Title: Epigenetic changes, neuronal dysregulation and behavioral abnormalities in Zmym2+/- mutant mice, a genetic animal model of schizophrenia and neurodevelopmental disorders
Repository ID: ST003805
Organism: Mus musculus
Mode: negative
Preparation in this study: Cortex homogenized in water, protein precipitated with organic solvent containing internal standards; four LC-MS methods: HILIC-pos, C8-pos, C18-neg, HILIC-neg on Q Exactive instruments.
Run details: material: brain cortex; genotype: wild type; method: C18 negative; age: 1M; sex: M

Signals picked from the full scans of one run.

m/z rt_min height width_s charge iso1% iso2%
89.024 13.26 7.2e5 11 - - -
118.927 13.26 6.7e5 10 - - -
106.004 13.26 6.6e5 3 - - -
145.050 13.28 4.2e5 4 1 7 -
106.005 13.30 5.7e5 1 - - -
118.918 13.30 7.3e5 1 - - -
269.212 13.31 8.5e5 3 1 16 -
83.025 13.31 5.6e5 1 - - -
118.918 13.33 6.8e5 4 - - -
746.512 13.34 8.1e5 107 1 50 -
469.210 13.34 8.1e5 6 1 29 9
106.004 13.34 6.8e5 3 - - -
121.999 13.36 1.2e6 7 - - -
106.041 13.37 6.4e5 2 - - -
271.227 13.39 7.2e5 3 1 19 -
112.985 13.40 1.1e6 1 - - -
118.918 13.41 6.5e5 3 - - -
118.927 13.42 7.4e5 5 - - -
297.243 13.42 4.4e5 4 1 23 -
106.041 13.43 2.6e6 1 1 5 -
112.985 13.43 1.1e6 6 - - -
118.918 13.44 5.3e5 1 - - -
118.927 13.45 6.9e5 12 - - -
106.041 13.51 1.4e6 1 - - -
121.999 13.52 1.2e6 9 - - -
112.985 13.52 1.1e6 3 - - -
122.976 13.52 9.0e5 2 - - -
89.024 13.52 7.4e5 14 - - -
106.041 13.54 1.5e6 1 1 5 -
83.025 13.54 3.3e5 2 - - -
89.024 13.55 7.2e5 3 - - -
106.041 13.57 2.4e6 1 1 5 -
118.918 13.57 5.3e5 3 - - -
96.960 13.61 3.1e6 11 - - -
106.005 13.61 7.6e5 5 - - -
118.918 13.61 4.9e5 3 - - -
83.025 13.63 5.9e5 2 - - -
107.036 13.63 4.4e5 2 - - -
121.999 13.66 1.3e6 9 - - -
106.005 13.66 7.9e5 7 - - -
529.279 13.68 1.9e6 2 1 32 6
89.024 13.68 7.2e5 4 - - -
118.927 13.71 6.7e5 1 - - -
121.999 13.72 1.3e6 2 - - -
106.041 13.72 1.4e6 1 - - -
118.918 13.72 4.5e5 7 - - -
83.025 13.72 3.3e5 2 - - -
89.024 13.74 7.4e5 3 - - -
325.217 13.75 5.3e5 3 1 23 -
107.036 13.77 5.3e5 1 - - -
109.041 13.77 4.1e5 1 - - -
145.052 13.77 3.6e5 3 - - -
151.014 13.78 1.6e6 94 - - -
106.005 13.78 9.3e5 3 - - -
89.024 13.79 6.8e5 3 - - -
232.924 13.79 6.3e5 3 - - -
96.960 13.80 3.0e6 6 - - -
114.934 13.80 1.5e6 43 - - -
154.947 13.80 1.5e6 2 - - -
172.957 13.80 1.4e6 2 - - -
118.927 13.80 7.2e5 9 - - -
121.999 13.80 1.4e6 6 - - -
83.025 13.80 1.1e6 1 - - -
107.036 13.80 6.0e5 2 - - -
109.041 13.80 4.8e5 2 - - -
145.052 13.80 3.9e5 1 - - -
130.041 13.80 3.8e5 2 - - -
106.005 13.81 8.2e5 2 - - -
89.024 13.82 6.5e5 1 - - -
122.976 13.83 1.1e6 2 - - -
83.025 13.83 8.7e5 2 - - -
106.005 13.83 8.4e5 2 - - -
96.960 13.84 2.5e6 2 - - -
118.927 13.84 6.9e5 4 - - -
89.024 13.86 6.9e5 2 - - -
369.158 13.86 1.2e6 5 1 21 9
773.580 13.87 3.4e5 43 1 51 -
96.960 13.88 2.7e6 5 - - -
89.024 13.88 6.9e5 2 - - -
127.001 13.88 4.3e5 7 - - -
118.918 13.88 3.9e5 6 - - -
121.999 13.88 1.6e6 5 - - -
287.044 13.88 6.8e5 2 - - -
146.966 13.89 2.3e6 17 - - -
112.985 13.89 1.3e6 14 - - -
277.217 13.91 7.1e5 3 1 19 -
121.029 13.91 3.7e5 29 - - -
472.239 13.92 5.7e5 7 - - -
409.244 13.93 6.9e5 7 1 27 6
455.249 13.93 2.1e6 7 1 28 -
106.041 13.94 3.1e6 2 - - -
112.985 13.94 1.1e6 1 - - -
107.036 13.94 4.0e5 2 - - -
118.927 13.96 6.0e5 1 - - -
187.097 13.96 4.2e5 3 1 9 -
121.999 13.96 1.5e6 4 - - -
112.985 13.96 1.1e6 2 - - -
255.072 13.96 4.1e5 2 - - -
89.024 13.96 7.3e5 4 - - -
109.040 13.97 5.4e5 1 - - -
112.985 13.98 1.1e6 4 - - -
271.227 13.99 5.6e5 4 1 20 -
96.960 14.00 2.4e6 1 - - -
121.999 14.00 1.8e6 8 - - -
277.217 14.00 1.4e6 3 1 18 -
83.025 14.01 1.8e6 1 - - -
107.036 14.01 1.2e6 1 - - -
109.040 14.01 8.4e5 1 - - -
145.052 14.01 6.7e5 1 - - -
130.041 14.01 6.5e5 1 - - -
131.036 14.01 5.3e5 1 - - -
92.025 14.01 5.0e5 1 - - -
133.052 14.01 4.6e5 1 - - -
132.057 14.01 4.4e5 1 - - -
120.057 14.01 4.3e5 1 - - -
157.052 14.01 3.8e5 1 - - -
121.052 14.01 3.6e5 1 - - -
89.024 14.02 7.0e5 3 - - -
295.189 14.03 3.7e5 3 1 19 -
110.007 14.03 3.6e5 16 - - -
112.985 14.05 1.2e6 11 - - -
89.024 14.06 7.3e5 3 - - -
130.041 14.06 3.3e5 1 - - -
83.025 14.06 9.9e5 1 - - -
107.036 14.06 5.3e5 1 - - -
109.040 14.06 3.8e5 2 - - -
96.960 14.07 2.3e6 3 - - -
146.011 14.07 3.4e5 7 - - -
107.036 14.09 6.1e5 1 - - -
109.040 14.09 3.4e5 1 - - -
118.927 14.11 6.0e5 1 - - -
223.028 14.11 4.0e5 3 - - -
96.960 14.12 2.3e6 5 - - -
239.059 14.12 4.0e5 3 - - -
121.999 14.12 1.8e6 1 - - -
118.927 14.14 7.3e5 3 - - -
171.102 14.15 8.1e5 3 1 10 -
107.036 14.16 1.5e6 1 - - -
145.052 14.16 7.2e5 1 - - -
109.040 14.16 7.0e5 1 - - -
131.036 14.16 5.4e5 1 - - -
92.025 14.16 4.7e5 1 - - -
127.001 14.17 4.5e5 10 - - -
96.960 14.17 2.7e6 1 - - -
122.976 14.17 1.5e6 23 - - -
83.025 14.19 2.0e6 1 - - -
145.052 14.19 9.2e5 1 - - -
107.044 14.19 8.0e5 1 - - -
131.036 14.19 7.6e5 1 - - -
118.041 14.19 3.8e5 1 - - -
122.036 14.19 3.4e5 1 - - -
96.960 14.20 2.3e6 3 - - -
106.005 14.20 1.1e6 2 - - -
89.024 14.20 7.2e5 4 - - -
83.025 14.21 2.3e6 1 1 3 2
107.036 14.21 1.7e6 1 1 4 -
109.040 14.21 9.3e5 1 - - -
107.044 14.21 9.1e5 1 - - -
145.052 14.21 8.6e5 1 - - -
130.041 14.21 7.7e5 1 - - -
131.036 14.21 7.4e5 1 - - -
92.025 14.21 6.9e5 1 - - -
133.052 14.21 5.8e5 1 - - -
120.057 14.21 4.8e5 1 - - -
121.052 14.21 4.7e5 1 - - -
132.057 14.21 4.6e5 1 - - -
157.052 14.21 4.3e5 1 - - -
146.011 14.21 3.8e5 10 1 7 -
112.985 14.22 1.0e6 10 - - -
121.999 14.22 2.1e6 6 - - -
146.966 14.22 1.9e6 8 - - -
255.232 14.22 3.5e5 46 1 21 -
106.005 14.23 1.3e6 2 - - -
790.536 14.23 4.4e5 80 - - -
818.591 14.23 3.5e5 10 - - -
96.960 14.25 2.1e6 2 - - -
118.927 14.26 6.5e5 4 - - -
107.036 14.27 9.1e5 1 - - -
145.051 14.27 4.9e5 1 - - -
130.041 14.27 3.8e5 2 - - -
131.036 14.27 3.5e5 2 - - -
121.999 14.29 2.3e6 5 - - -
146.966 14.29 1.7e6 5 - - -
412.210 14.31 1.8e6 3 1 21 4
677.454 14.31 9.5e5 3 1 46 15
655.472 14.31 2.5e6 2 1 50 13
283.242 14.31 1.1e6 3 - - -
427.157 14.31 9.6e5 2 1 28 -
363.209 14.31 7.3e5 3 1 29 29
467.149 14.31 3.8e5 3 1 31 -
81.809 14.31 3.3e5 3 - - -
136.891 14.32 1.1e6 3 - - -
145.052 14.32 5.3e5 2 - - -
131.036 14.32 4.0e5 2 - - -
92.025 14.32 3.7e5 2 - - -
107.036 14.32 1.2e6 2 - - -
109.040 14.32 4.5e5 1 - - -
133.052 14.32 4.0e5 2 - - -
135.895 14.32 3.8e5 3 - - -
130.041 14.33 4.3e5 2 - - -
